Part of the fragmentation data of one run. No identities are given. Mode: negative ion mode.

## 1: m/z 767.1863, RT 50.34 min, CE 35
545.264 : 16
645.277 : 100

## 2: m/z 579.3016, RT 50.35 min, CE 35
257.092 : 7
314.818 : 5
317.322 : 4
355.392 : 4
358.169 : 5
373.180 : 17
402.184 : 5
407.421 : 4
443.389 : 4
493.215 : 6
517.323 : 6
533.352 : 100
535.418 : 47
561.284 : 19

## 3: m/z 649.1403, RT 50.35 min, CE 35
216.034 : 4
255.101 : 7
255.928 : 6
269.103 : 7
281.104 : 4
311.295 : 6
322.012 : 10
325.196 : 5
337.761 : 13
379.083 : 6
436.034 : 4
451.946 : 13
453.214 : 10
473.459 : 35
485.281 : 3
517.464 : 3
552.335 : 19
564.255 : 28
565.257 : 9
575.584 : 8
586.224 : 14
587.304 : 19
588.564 : 32
590.331 : 41
604.178 : 23
605.379 : 39
606.329 : 100
607.167 : 18
608.217 : 27
617.102 : 15
619.349 : 4
627.843 : 42
628.596 : 11
629.845 : 4
631.773 : 47
632.714 : 5

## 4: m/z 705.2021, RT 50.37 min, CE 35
269.070 : 40
270.185 : 6
435.302 : 8
545.222 : 100
546.290 : 36
563.260 : 42
564.264 : 14
585.125 : 3

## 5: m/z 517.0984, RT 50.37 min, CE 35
203.115 : 8
227.065 : 7
269.096 : 9
270.765 : 7
309.280 : 7
324.309 : 23
331.262 : 8
355.407 : 14
358.251 : 12
359.299 : 9
404.183 : 100
419.193 : 9
429.424 : 13
455.419 : 45
456.048 : 13
457.404 : 32
471.084 : 21
473.314 : 90
475.398 : 20
481.087 : 15
483.744 : 7
487.171 : 26
497.289 : 5
499.518 : 66
508.154 : 10

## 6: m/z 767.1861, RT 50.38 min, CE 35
545.213 : 18
645.243 : 100

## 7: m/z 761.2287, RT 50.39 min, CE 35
269.061 : 18
491.353 : 5
545.249 : 100
563.220 : 55
687.192 : 11
743.243 : 8

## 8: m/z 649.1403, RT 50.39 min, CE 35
255.180 : 11
270.144 : 5
355.300 : 9
406.964 : 6
441.399 : 11
472.527 : 12
473.354 : 25
474.388 : 5
476.959 : 3
481.330 : 11
487.570 : 4
503.388 : 4
519.363 : 7
530.022 : 8
556.606 : 6
557.593 : 8
560.291 : 9
564.193 : 8
565.523 : 5
576.010 : 3
578.346 : 3
580.555 : 8
587.186 : 10
588.298 : 16
589.036 : 15
590.291 : 16
591.249 : 15
603.496 : 5
606.209 : 100
607.389 : 14
608.375 : 23
614.060 : 5
620.559 : 4
628.004 : 36
631.481 : 19
632.173 : 27

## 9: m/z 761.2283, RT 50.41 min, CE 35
269.100 : 21
491.375 : 5
545.211 : 100
563.244 : 63
687.261 : 18
743.343 : 9

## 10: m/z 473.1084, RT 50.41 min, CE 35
268.080 : 33
269.084 : 100
270.188 : 4
311.125 : 6
413.219 : 20

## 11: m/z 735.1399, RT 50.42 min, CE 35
615.463 : 5
647.260 : 100
690.710 : 13
691.444 : 4
705.237 : 5
717.457 : 11

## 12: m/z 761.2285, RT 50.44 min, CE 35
269.062 : 17
491.276 : 7
545.244 : 100
563.240 : 52
687.218 : 14
743.340 : 8

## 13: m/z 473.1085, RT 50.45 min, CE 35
268.200 : 41
269.097 : 100
311.164 : 6
413.174 : 29

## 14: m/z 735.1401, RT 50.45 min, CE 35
268.885 : 4
647.187 : 100
649.320 : 5
690.772 : 8
691.534 : 5
717.456 : 8

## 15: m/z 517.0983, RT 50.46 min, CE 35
159.095 : 21
162.861 : 25
185.225 : 37
218.074 : 21
240.885 : 29
255.055 : 22
270.712 : 19
277.229 : 19
289.083 : 33
291.312 : 60
323.375 : 6
337.332 : 62
351.343 : 12
354.984 : 55
357.302 : 27
363.359 : 15
395.220 : 39
397.422 : 12
417.430 : 29
420.172 : 16
429.475 : 34
455.201 : 100
472.059 : 6
473.075 : 60
498.705 : 76
502.847 : 39

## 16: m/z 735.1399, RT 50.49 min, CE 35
269.070 : 4
563.295 : 5
626.959 : 4
647.254 : 100
690.446 : 6
691.222 : 18
705.305 : 3
716.273 : 3
717.418 : 13

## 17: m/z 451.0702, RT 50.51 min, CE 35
209.076 : 3
241.012 : 100

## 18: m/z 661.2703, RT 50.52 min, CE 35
399.135 : 4
617.353 : 100

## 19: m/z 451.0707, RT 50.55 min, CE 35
209.188 : 5
240.987 : 100

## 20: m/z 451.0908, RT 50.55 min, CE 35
209.090 : 6
240.990 : 100

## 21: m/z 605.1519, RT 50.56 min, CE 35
269.130 : 100
311.150 : 6
443.250 : 5
473.272 : 31
545.258 : 53
563.239 : 88

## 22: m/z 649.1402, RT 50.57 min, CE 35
321.249 : 6
433.176 : 4
473.393 : 16
483.385 : 7
517.341 : 11
563.462 : 4
588.294 : 20
589.245 : 20
603.354 : 6
604.480 : 8
605.358 : 100
606.288 : 6
607.376 : 11
619.278 : 7
630.322 : 4
631.468 : 16

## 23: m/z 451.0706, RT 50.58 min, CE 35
209.108 : 4
240.987 : 100

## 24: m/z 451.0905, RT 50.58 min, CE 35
209.095 : 4
240.991 : 100

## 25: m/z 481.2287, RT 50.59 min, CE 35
435.285 : 100

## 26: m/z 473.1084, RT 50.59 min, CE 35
268.107 : 30
269.102 : 100
270.114 : 14
311.124 : 6
413.192 : 32
414.255 : 8

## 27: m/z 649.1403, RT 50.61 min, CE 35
428.368 : 5
429.263 : 4
455.447 : 7
468.966 : 3
473.373 : 49
512.347 : 4
515.571 : 3
517.490 : 12
528.426 : 3
563.435 : 5
587.458 : 8
588.250 : 7
589.295 : 27
602.629 : 9
603.610 : 6
605.246 : 100
606.288 : 7
607.283 : 16
615.507 : 5
630.584 : 3
631.423 : 49
632.843 : 6

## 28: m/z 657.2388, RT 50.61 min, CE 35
613.378 : 100

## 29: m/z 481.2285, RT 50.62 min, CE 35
435.284 : 100

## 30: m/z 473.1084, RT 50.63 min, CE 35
268.094 : 28
269.056 : 100
270.129 : 15
311.081 : 5
413.227 : 31
414.273 : 6

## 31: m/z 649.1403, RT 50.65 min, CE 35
258.232 : 10
299.222 : 4
319.317 : 6
365.206 : 10
366.107 : 7
371.730 : 3
417.139 : 7
425.232 : 4
472.285 : 14
473.454 : 100
486.438 : 7
487.204 : 13
497.671 : 4
517.377 : 37
518.919 : 4
533.390 : 13
546.508 : 4
561.498 : 5
584.473 : 6
587.320 : 33
588.331 : 30
589.339 : 45
593.666 : 3
602.962 : 18
603.798 : 20
605.269 : 92
606.135 : 44
607.270 : 29
613.337 : 7
617.333 : 7
622.526 : 16
630.836 : 32
631.476 : 38

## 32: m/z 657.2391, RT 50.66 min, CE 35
613.365 : 100

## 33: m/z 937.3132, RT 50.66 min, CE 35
297.905 : 15
309.167 : 49
323.163 : 75
385.174 : 18
397.427 : 18
417.116 : 33
433.488 : 15
523.309 : 26
553.364 : 62
573.180 : 13
610.938 : 21
612.263 : 15
633.614 : 28
634.925 : 31
657.509 : 15
668.562 : 18
703.573 : 19
739.164 : 26
741.545 : 16
757.377 : 63
761.727 : 17
775.239 : 16
802.738 : 16
807.185 : 26
816.162 : 31
817.406 : 37
819.237 : 42
833.780 : 39
849.130 : 14
857.845 : 19
875.317 : 14
879.354 : 19
893.329 : 100
901.483 : 24
907.317 : 91
919.395 : 79

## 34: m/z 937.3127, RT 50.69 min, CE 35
323.229 : 21
337.212 : 16
387.264 : 9
479.102 : 9
487.276 : 11
511.372 : 9
543.196 : 11
548.520 : 26
561.435 : 15
563.034 : 9
579.323 : 20
713.120 : 24
733.336 : 34
741.344 : 36
743.191 : 17
755.520 : 21
757.224 : 11
773.515 : 35
775.699 : 65
813.428 : 18
819.191 : 29
839.053 : 11
849.420 : 37
851.551 : 19
875.295 : 13
876.980 : 35
883.920 : 15
889.302 : 16
889.983 : 33
893.217 : 84
895.721 : 19
901.158 : 12
905.348 : 20
907.250 : 97
917.641 : 10
919.432 : 100

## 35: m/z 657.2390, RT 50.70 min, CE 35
613.352 : 100

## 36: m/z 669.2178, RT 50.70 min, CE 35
295.184 : 11
297.176 : 3
309.187 : 10
311.225 : 100
313.253 : 9
324.190 : 8
325.262 : 13
327.219 : 23
339.158 : 36
609.323 : 6
621.432 : 5
639.417 : 17
651.274 : 19

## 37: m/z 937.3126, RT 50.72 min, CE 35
343.336 : 12
399.152 : 10
417.493 : 8
485.176 : 8
490.191 : 12
522.037 : 6
525.138 : 15
531.411 : 14
561.606 : 13
569.527 : 15
625.019 : 12
667.438 : 9
693.444 : 10
697.248 : 10
711.355 : 12
728.990 : 14
733.154 : 9
741.354 : 27
743.481 : 9
757.525 : 21
759.622 : 7
761.497 : 6
765.802 : 7
807.188 : 13
833.427 : 15
848.481 : 7
849.555 : 7
851.710 : 20
874.866 : 6
890.758 : 11
891.467 : 45
893.417 : 58
905.352 : 7
907.186 : 100
909.447 : 17
918.969 : 54

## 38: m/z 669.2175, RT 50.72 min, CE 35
294.960 : 8
309.140 : 9
311.154 : 100
313.303 : 7
324.206 : 9
325.154 : 12
327.137 : 17
339.195 : 31
609.427 : 5
621.351 : 4
639.375 : 16
651.370 : 20

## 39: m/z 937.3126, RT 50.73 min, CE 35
297.305 : 11
309.157 : 14
366.327 : 19
526.490 : 30
543.337 : 16
546.776 : 13
561.067 : 27
612.629 : 11
626.353 : 10
630.581 : 22
660.331 : 15
668.566 : 13
679.328 : 11
715.287 : 17
734.221 : 10
744.480 : 15
745.690 : 20
758.520 : 24
805.348 : 19
817.061 : 37
832.517 : 16
835.555 : 40
841.997 : 37
845.361 : 22
851.986 : 15
874.126 : 21
889.710 : 12
893.684 : 39
900.491 : 22
906.542 : 67
907.753 : 100
908.612 : 59
919.249 : 37
920.527 : 72
922.459 : 13
929.146 : 34

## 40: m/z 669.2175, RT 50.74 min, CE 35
280.144 : 4
294.369 : 3
295.151 : 8
296.124 : 5
309.156 : 9
311.111 : 100
312.174 : 21
313.221 : 9
324.150 : 7
325.163 : 15
327.201 : 18
328.183 : 4
339.192 : 30
340.190 : 9
609.402 : 3
622.219 : 3
639.341 : 12
640.362 : 6
651.297 : 20
652.325 : 6

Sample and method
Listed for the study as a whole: Petroselinum crispum, blank sample
MS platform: LTQ-FT (Thermo Fisher Scientific)
Sample: treatment: cultivation shelf grown, 15N labeled; tissue: root; cultivar: Paramount; organism: Petroselinum crispum
Study: LC-MS analysis of parsley
Accession: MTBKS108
